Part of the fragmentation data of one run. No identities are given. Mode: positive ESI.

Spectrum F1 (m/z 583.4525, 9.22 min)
#mz  I(rel)
583.455  999
581.440  89
186.123  62
99.080  57
302.875  55
296.267  53
558.009  53
291.216  46
302.220  46
580.530  46
244.166  45
525.362  41
581.908  41
169.124  40
313.279  40
117.092  38
325.291  38
409.767  37

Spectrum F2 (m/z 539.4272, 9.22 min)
#mz  I(rel)
539.423  999
282.278  513
299.307  235
283.281  194
87.043  160
537.529  108
271.292  72
263.009  70
479.334  68
537.495  61
281.296  55
191.101  53
532.918  53
88.048  47
207.057  47
254.244  47
371.111  47
257.259  44

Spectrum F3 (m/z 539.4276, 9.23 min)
#mz  I(rel)
282.278  999
539.427  676
537.530  292
283.280  287
299.301  159
281.289  141
537.624  108
537.287  105
480.329  100
87.046  79
124.086  77
123.115  74
371.091  67
464.208  64
98.979  61
226.038  61
311.275  61
331.068  61

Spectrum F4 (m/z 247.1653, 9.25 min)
#mz  I(rel)
124.085  999
148.087  148
83.020  79
125.092  79
124.034  69

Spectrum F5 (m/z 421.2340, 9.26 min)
#mz  I(rel)
421.236  999
221.058  162
321.141  162
87.040  143
98.983  130
150.935  105
232.171  103
161.078  86
121.099  84
153.058  81
195.125  76
275.263  67
117.050  62
239.151  62

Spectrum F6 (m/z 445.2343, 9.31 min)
#mz  I(rel)
445.238  999
443.332  312
299.166  140
151.075  111
217.131  106
428.370  92
400.249  82
258.230  69
107.048  66
168.063  66
189.123  63
416.363  63
307.293  58
110.878  53
199.076  53
411.323  48
165.081  42
186.134  42

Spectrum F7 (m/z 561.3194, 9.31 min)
#mz  I(rel)
310.310  999
282.279  771
124.086  720
559.388  475
327.336  201
309.325  141
283.284  116
559.519  105
81.072  89
299.304  81
211.095  64
130.104  59
125.084  55
515.655  51
233.176  47
559.455  47
489.266  44
87.042  43

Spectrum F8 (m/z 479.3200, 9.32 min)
#mz  I(rel)
98.983  999
479.323  201
435.358  144
267.172  139
116.995  137
436.356  73
477.279  43
151.099  42
411.186  40
341.156  34
267.286  33
167.071  32
312.148  31
190.131  30
252.051  30
325.092  30
375.361  30
311.125  27

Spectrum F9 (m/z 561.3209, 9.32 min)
#mz  I(rel)
310.309  999
282.277  828
124.086  569
561.325  514
559.384  353
309.327  94
281.290  89
311.315  83
299.293  73
559.479  73
282.222  51
515.312  47
327.342  45
282.335  44
98.984  35
536.352  35
541.335  35
100.074  34

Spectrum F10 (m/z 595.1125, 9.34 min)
#mz  I(rel)
117.089  999
175.132  703
233.176  458
593.598  389
108.085  365
281.055  179
166.210  172
310.309  165
311.311  148
545.376  145
591.416  141
349.260  138
244.162  131
99.040  124
593.344  124
200.916  121
351.277  121
166.104  117

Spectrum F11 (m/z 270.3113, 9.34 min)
#mz  I(rel)
270.313  999
253.106  56
207.176  48
155.998  45

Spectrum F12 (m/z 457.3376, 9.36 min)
#mz  I(rel)
457.336  999
395.360  64
83.080  50
118.118  50
189.044  46
195.095  42
454.329  42
151.141  40
287.088  38
417.268  32

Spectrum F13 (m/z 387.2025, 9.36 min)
#mz  I(rel)
387.198  999
385.255  417
227.957  102
339.351  100
329.169  97
371.234  95
341.191  87
259.069  74
87.043  69
283.147  66
193.123  59
223.056  49
341.163  43

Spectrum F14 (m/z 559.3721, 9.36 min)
#mz  I(rel)
124.086  999
556.528  222
87.042  216
557.357  108
157.121  106
125.087  98
98.986  84
126.093  82
180.083  77
165.157  71
513.360  71
195.144  63
354.224  61
179.180  59
538.521  59
282.278  57
319.262  57
298.316  55

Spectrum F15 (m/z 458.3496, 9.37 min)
#mz  I(rel)
458.347  999
243.118  310
82.944  258
455.342  236
425.331  195
169.083  147
119.085  142
239.107  137
130.079  131
190.895  131
452.473  121
213.047  116
376.290  110
453.217  105
456.386  105
189.165  100
347.263  100
285.120  95

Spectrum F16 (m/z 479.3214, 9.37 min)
#mz  I(rel)
98.983  999
479.322  211
267.172  191
116.995  129
435.367  91
100.990  50
311.162  40
124.938  38
436.360  38
437.372  37
267.855  33
85.099  32
142.951  29
87.045  28
361.160  26
179.064  25
191.182  25
355.196  25

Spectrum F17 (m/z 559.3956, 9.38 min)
#mz  I(rel)
124.086  999
87.041  127
556.528  109
98.984  107
125.091  107
557.285  103
285.283  96
435.363  80
138.988  78
279.232  78
556.391  76
557.371  70
183.137  68
145.100  66
303.782  66
343.265  64
429.282  62
95.085  58

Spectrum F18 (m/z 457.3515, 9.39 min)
#mz  I(rel)
413.250  999
289.155  973
121.012  674
137.008  574
101.067  549
115.059  524
187.034  524
252.168  500
418.981  500
230.100  474
412.407  474
454.519  474
261.231  449
368.376  449
454.969  449
411.273  425

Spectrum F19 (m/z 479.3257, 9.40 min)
#mz  I(rel)
98.983  999
479.324  321
435.357  131
267.169  115
116.994  61
268.173  58
436.352  40
87.043  33
99.120  29
100.991  28
139.108  27
127.148  24
120.087  22
432.361  22
285.204  21
82.943  20
180.070  20

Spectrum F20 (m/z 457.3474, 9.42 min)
#mz  I(rel)
238.156  999
377.295  999
454.326  739
384.385  717
187.029  695
151.078  652
315.170  608
400.153  608
133.084  543
289.155  543
299.155  543
411.275  413

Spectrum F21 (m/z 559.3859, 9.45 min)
#mz  I(rel)
559.384  999
124.088  722
556.366  174
87.042  124
520.515  110
376.347  105
125.080  95
515.317  91
175.128  88
557.431  88
266.199  86
325.272  86
336.757  86
265.279  81
282.298  76
343.243  74
98.983  69
322.347  69

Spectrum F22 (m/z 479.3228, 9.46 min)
#mz  I(rel)
98.984  999
479.325  219
267.173  137
435.353  81
100.989  57
116.995  55
436.370  46
268.168  45
311.129  43
87.043  41
124.939  31
439.022  31
460.280  20

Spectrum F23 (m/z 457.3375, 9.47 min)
#mz  I(rel)
457.341  999
454.335  90
455.306  57
374.896  44
190.903  41
180.035  40
455.344  39
179.053  33
271.244  29
289.150  24
399.256  24
155.014  21

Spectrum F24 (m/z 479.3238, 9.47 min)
#mz  I(rel)
98.983  999
479.321  434
116.994  129
267.171  121
435.363  119
311.134  45
85.028  43
93.066  41
436.361  41
176.032  40
239.228  36
431.356  36
87.037  33
263.076  33
286.164  33
435.305  30
278.025  28
295.863  28

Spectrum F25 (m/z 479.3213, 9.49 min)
#mz  I(rel)
98.983  999
479.321  570
267.172  127
435.355  85
436.374  84
116.993  60
311.137  59
177.061  41
165.091  39
422.496  31
118.996  27
228.227  25
99.119  23
151.073  22
90.976  22
321.141  22
207.140  21

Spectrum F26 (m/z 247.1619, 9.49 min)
#mz  I(rel)
124.086  999
125.089  108
148.088  94
107.968  58
165.115  56
165.091  40
207.113  38
190.087  35

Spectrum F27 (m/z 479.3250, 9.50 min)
#mz  I(rel)
98.984  999
479.324  457
435.356  150
267.167  79
436.368  72
311.141  64
116.994  51
434.858  39
437.381  37
268.178  36
175.949  33
477.274  33
99.986  30
225.230  30
477.319  29
329.118  27
357.223  27
87.042  25

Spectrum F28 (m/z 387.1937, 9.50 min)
#mz  I(rel)
387.192  999
385.254  435
385.288  153
385.346  139
338.332  116
341.187  92
109.098  69
339.338  64
283.149  54
208.028  52
184.883  49
341.147  47

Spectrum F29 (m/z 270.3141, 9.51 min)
#mz  I(rel)
270.312  999
212.199  102
135.116  89
170.106  83
100.118  57

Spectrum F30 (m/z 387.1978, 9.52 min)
#mz  I(rel)
387.197  999
341.190  257
385.256  217
385.295  148
385.331  125
95.086  117
385.177  109
137.135  101
125.102  80
367.254  74
324.285  69
384.363  66
181.083  61
338.345  56
267.166  48
190.899  45
304.308  45

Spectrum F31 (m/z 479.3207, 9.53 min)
#mz  I(rel)
98.983  999
479.325  375
267.175  143
435.360  63
311.137  51
268.178  50
116.994  44
167.068  28
85.098  27
268.144  27
269.126  27
431.341  25
169.191  23
421.159  21
185.125  21
364.162  21

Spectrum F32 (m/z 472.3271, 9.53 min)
#mz  I(rel)
98.981  999
435.355  195
193.163  189
358.069  184
469.324  166
213.022  155
470.461  149
137.003  138
211.055  126
451.259  121
469.214  103
469.392  103
410.188  98
470.553  98

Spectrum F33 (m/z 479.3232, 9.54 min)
#mz  I(rel)
98.984  999
479.323  636
435.358  177
267.171  145
437.371  81
436.365  73
116.990  61
311.143  56
87.043  31
256.264  27
99.119  26
264.144  24
197.190  22

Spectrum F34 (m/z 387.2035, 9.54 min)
#mz  I(rel)
387.198  999
385.255  375
341.193  99
385.344  81
385.216  60
225.040  56
307.181  54
339.340  51
98.066  49
175.999  49
283.161  47
220.006  43
128.155  41
284.018  41

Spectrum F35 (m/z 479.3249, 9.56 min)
#mz  I(rel)
98.983  999
479.325  975
267.170  130
116.993  80
436.372  79
435.363  59
85.098  48
312.141  48
477.278  48
311.135  39
95.998  38
268.178  37
124.939  31
177.174  30
436.326  23
133.094  22
268.128  22
349.174  22

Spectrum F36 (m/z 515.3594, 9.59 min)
#mz  I(rel)
515.359  999
512.500  137
283.259  121
299.903  94
513.346  86
180.874  78
513.510  76
255.155  71
284.260  71
301.093  66
181.948  63
176.960  58
329.297  56
357.083  56
256.270  53
512.267  53
513.414  48
333.197  46

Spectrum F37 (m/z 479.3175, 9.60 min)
#mz  I(rel)
479.323  999
98.982  755
435.357  217
267.169  117
116.996  59
477.282  47
437.391  41
311.137  37
294.244  36
312.142  36
142.944  35
311.174  34
100.986  32
120.092  32
100.853  30
436.359  30
258.230  26
436.655  26

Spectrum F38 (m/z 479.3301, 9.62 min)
#mz  I(rel)
98.983  999
435.357  385
267.168  136
311.136  92
465.379  56
116.994  43
269.159  43
333.150  43
395.826  41
477.317  41
85.101  40
421.221  38
303.039  37
117.091  36
206.136  36
155.104  35
268.074  32
436.360  32

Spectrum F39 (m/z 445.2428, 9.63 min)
#mz  I(rel)
445.241  999
443.332  400
400.238  142
207.105  106
428.361  90
167.083  83
190.126  83
400.268  83
374.875  77
300.156  70
276.938  65
123.103  62
239.235  62
284.146  62
399.236  57
89.058  54
407.338  54
341.189  52

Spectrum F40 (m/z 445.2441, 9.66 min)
#mz  I(rel)
443.336  999
443.292  847
399.232  421
262.163  274
342.208  268
197.099  213
297.213  195
303.311  177
101.094  165
431.087  146
332.135  134
175.131  128
300.165  128
149.046  122
167.058  122
313.285  122
425.329  116
427.205  116

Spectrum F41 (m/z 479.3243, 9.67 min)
#mz  I(rel)
479.322  999
98.984  904
267.172  138
435.362  117
311.133  91
116.994  75
361.812  52
271.054  43
436.375  41
85.095  40
357.217  36
121.078  32
253.034  31
99.989  30
437.348  29
270.177  27
421.206  27
310.062  26

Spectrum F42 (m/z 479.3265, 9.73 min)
#mz  I(rel)
479.326  999
98.984  723
267.172  155
435.366  120
436.355  60
124.935  53
116.995  49
285.176  39
100.985  38
87.043  34
311.144  34
460.302  34
314.148  30
165.091  29
85.103  27
155.003  26
308.278  25
424.207  25

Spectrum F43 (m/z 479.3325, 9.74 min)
#mz  I(rel)
98.982  999
311.135  263
124.938  170
435.357  136
312.139  108
268.177  95
436.366  95
98.103  90
267.168  85
477.359  77
80.972  75
294.237  75
308.865  72
228.246  67
116.993  64
261.168  64
216.925  59
419.206  59

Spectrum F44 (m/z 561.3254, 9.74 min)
#mz  I(rel)
559.380  999
561.326  644
124.086  223
282.276  138
515.325  96
281.210  72
559.510  67
113.920  61
118.084  58
327.883  58
299.303  57
310.311  48
127.063  41
516.843  41
457.279  38
469.330  36
117.090  35
447.286  35

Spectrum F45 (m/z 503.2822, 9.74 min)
#mz  I(rel)
503.281  999
501.347  140
458.286  95
457.441  74
501.303  72
254.295  70
168.077  53
305.240  51
342.125  51
127.036  49
421.833  47
102.127  45
246.115  45
343.172  43
457.272  43
500.395  41
442.385  39
501.420  33

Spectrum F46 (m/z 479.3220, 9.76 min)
#mz  I(rel)
479.320  999
98.983  791
116.991  160
124.934  158
311.141  126
435.358  113
436.361  97
159.114  58
331.020  56
331.168  56
268.182  54
360.229  54
134.089  50
203.108  48
267.036  43
194.099  41
142.946  39
283.259  39

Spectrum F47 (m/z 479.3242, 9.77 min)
#mz  I(rel)
479.324  999
98.983  439
267.170  106
435.351  79
116.991  45
477.392  44
227.205  43
268.179  43
311.134  41
157.126  37
311.275  35
369.193  34
142.094  32
312.143  32
465.413  32
99.991  27
349.341  27
419.223  25

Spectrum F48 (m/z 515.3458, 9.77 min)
#mz  I(rel)
512.515  999
469.312  762
513.347  513
328.198  329
158.021  315
274.266  302
178.120  289
185.190  250
151.096  237
242.281  224
276.159  224
474.394  210

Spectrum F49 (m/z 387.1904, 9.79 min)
#mz  I(rel)
385.253  999
341.193  333
368.267  266
339.339  260
102.090  220
177.112  180
322.314  160
371.236  153
181.079  140
155.067  133
205.081  113
326.194  107

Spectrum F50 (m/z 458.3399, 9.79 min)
#mz  I(rel)
165.088  999
289.157  867
205.115  789
296.326  789
234.220  710
436.663  710
171.011  683
320.748  500
415.226  420

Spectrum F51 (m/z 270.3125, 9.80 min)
#mz  I(rel)
270.315  999
116.982  80
268.273  62
214.955  54
111.114  49
85.100  47

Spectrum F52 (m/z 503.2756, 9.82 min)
#mz  I(rel)
503.279  999
501.336  214
501.372  214
368.931  73
135.077  66
169.103  66
500.350  66
415.234  58
467.341  48
387.151  46
345.316  39
191.181  37

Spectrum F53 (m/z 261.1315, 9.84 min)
#mz  I(rel)
261.131  999
90.980  114
246.054  67
151.109  58
197.031  39

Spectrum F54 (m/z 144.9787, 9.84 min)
#mz  I(rel)
121.965  999
144.980  250
131.960  103
122.966  66

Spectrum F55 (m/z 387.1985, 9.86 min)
#mz  I(rel)
387.198  999
385.261  190
341.188  73
338.246  49
342.194  42
89.059  37
385.151  37
384.327  36
193.084  34
328.156  26

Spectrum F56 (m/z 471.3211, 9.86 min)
#mz  I(rel)
471.326  999
469.560  102
468.242  78
469.350  76
232.933  69
409.271  66
281.151  62
469.461  62
126.085  57
216.919  47
178.047  45
339.151  38
468.343  38

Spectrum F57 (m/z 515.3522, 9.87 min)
#mz  I(rel)
515.357  999
513.488  130
283.261  109
512.374  104
513.523  88
512.509  86
349.406  75
251.042  73
457.361  73
327.200  67
474.973  67
513.383  67
350.211  65
353.226  65
165.077  60
124.050  54
471.796  54
318.981  52

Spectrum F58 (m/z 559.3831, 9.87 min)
#mz  I(rel)
559.381  999
87.042  269
124.085  259
311.303  138
556.388  113
515.342  106
521.506  103
164.113  99
557.366  96
498.296  92
145.086  89
357.186  85
539.510  85
289.148  81
227.050  78
104.115  74
498.025  74
556.358  71

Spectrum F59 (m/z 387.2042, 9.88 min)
#mz  I(rel)
387.199  999
385.257  274
341.196  210
122.101  69
151.109  54
344.358  54
198.178  51

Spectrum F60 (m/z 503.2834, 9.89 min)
#mz  I(rel)
503.279  999
501.378  243
501.336  219
457.274  186
463.278  97
399.230  89
299.159  84
500.376  81
230.876  70
500.945  70
501.236  67
463.385  62
475.100  62
501.053  59
319.230  54
459.287  49

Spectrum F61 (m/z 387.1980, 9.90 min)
#mz  I(rel)
387.200  999
385.257  365
341.208  138
358.261  114
339.352  90
90.981  77
155.033  77
275.145  73
339.234  73
282.251  65
225.106  58
283.135  56
220.969  53
296.197  44
319.119  44
342.183  41

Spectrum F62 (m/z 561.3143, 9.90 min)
#mz  I(rel)
559.383  999
124.088  244
559.519  197
479.315  135
259.074  112
331.980  96
515.325  91
558.376  86
559.308  86
310.311  67
495.319  67
516.343  60
337.230  57
367.284  57
248.765  54
203.125  52
285.989  52
416.241  49

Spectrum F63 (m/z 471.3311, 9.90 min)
#mz  I(rel)
471.329  999
293.130  85
85.102  58
314.216  58
425.308  58
412.404  56
468.215  54
468.354  54
133.101  52
426.323  52
423.372  47
433.012  47
469.326  47
468.517  45
468.559  45
469.179  40
452.306  38
469.373  38

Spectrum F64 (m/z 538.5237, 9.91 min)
#mz  I(rel)
264.267  999
520.508  836
521.512  544
282.279  493
479.322  365
299.302  150
480.313  142
502.490  120
265.271  117
264.205  103
476.340  103
311.137  101
536.521  101
102.078  90
116.104  90
301.198  87
522.518  87
191.139  82

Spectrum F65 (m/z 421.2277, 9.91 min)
#mz  I(rel)
421.233  999
321.145  232
419.275  87
146.980  86
145.087  65
359.254  50
299.162  44
419.240  44
419.316  40
131.070  36
255.234  34
339.159  32
357.220  32
82.941  30
375.175  28
196.125  26
273.141  26

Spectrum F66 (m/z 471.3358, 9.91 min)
#mz  I(rel)
468.554  999
135.951  673
85.102  615
468.267  615
467.283  500
423.332  480
223.064  461
283.170  461
400.923  442
425.281  404
388.123  365
453.302  307

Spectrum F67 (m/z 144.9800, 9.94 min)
#mz  I(rel)
121.965  999
144.980  369
131.962  139
123.963  49
122.957  27

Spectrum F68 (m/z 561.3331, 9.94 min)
#mz  I(rel)
561.325  999
559.379  786
124.086  270
559.513  270
429.516  89
112.123  80
480.323  59
515.312  59
516.330  59
184.071  57
282.279  55
559.299  55
299.307  53
401.111  53
124.029  51
140.076  51
310.309  51
472.188  46

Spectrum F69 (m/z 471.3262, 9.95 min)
#mz  I(rel)
471.332  999
302.140  85
249.747  83
469.328  64
408.965  56
451.311  54
353.164  51
384.744  47
468.317  47
274.074  43
343.822  38
469.185  38
425.329  36
158.980  34
423.325  32

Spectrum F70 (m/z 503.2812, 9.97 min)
#mz  I(rel)
503.281  999
457.274  215
501.351  95
444.954  65
478.030  59
367.057  46
437.181  46
257.140  43
98.986  39
144.817  39
500.303  39
501.184  39
409.112  35
399.237  33
312.288  32
458.332  30

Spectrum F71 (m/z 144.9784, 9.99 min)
#mz  I(rel)
121.965  999
144.979  290
131.963  283
122.966  38
85.068  31

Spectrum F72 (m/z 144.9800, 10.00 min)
#mz  I(rel)
121.965  999
144.981  331
131.960  248
123.963  62
122.104  37

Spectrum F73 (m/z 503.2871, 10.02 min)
#mz  I(rel)
503.283  999
457.277  142
458.269  108
501.337  66
311.169  59
165.925  52
115.962  50
440.864  50
89.059  47
333.361  45
430.379  38
500.540  38

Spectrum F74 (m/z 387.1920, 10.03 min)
#mz  I(rel)
385.256  999
341.194  408
342.202  251
288.113  204
168.073  170
80.948  156
299.058  156

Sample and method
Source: Homo sapiens
Mass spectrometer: maXis impact HD
Preparation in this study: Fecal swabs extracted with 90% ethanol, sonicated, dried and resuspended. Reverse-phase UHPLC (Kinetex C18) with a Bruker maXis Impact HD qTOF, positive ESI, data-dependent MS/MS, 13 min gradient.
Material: stool (fecal swab)
Method: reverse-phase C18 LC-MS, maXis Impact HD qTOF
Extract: 90% ethanol-water
Project: American Gut Phase 1 - Metabolomics
Repository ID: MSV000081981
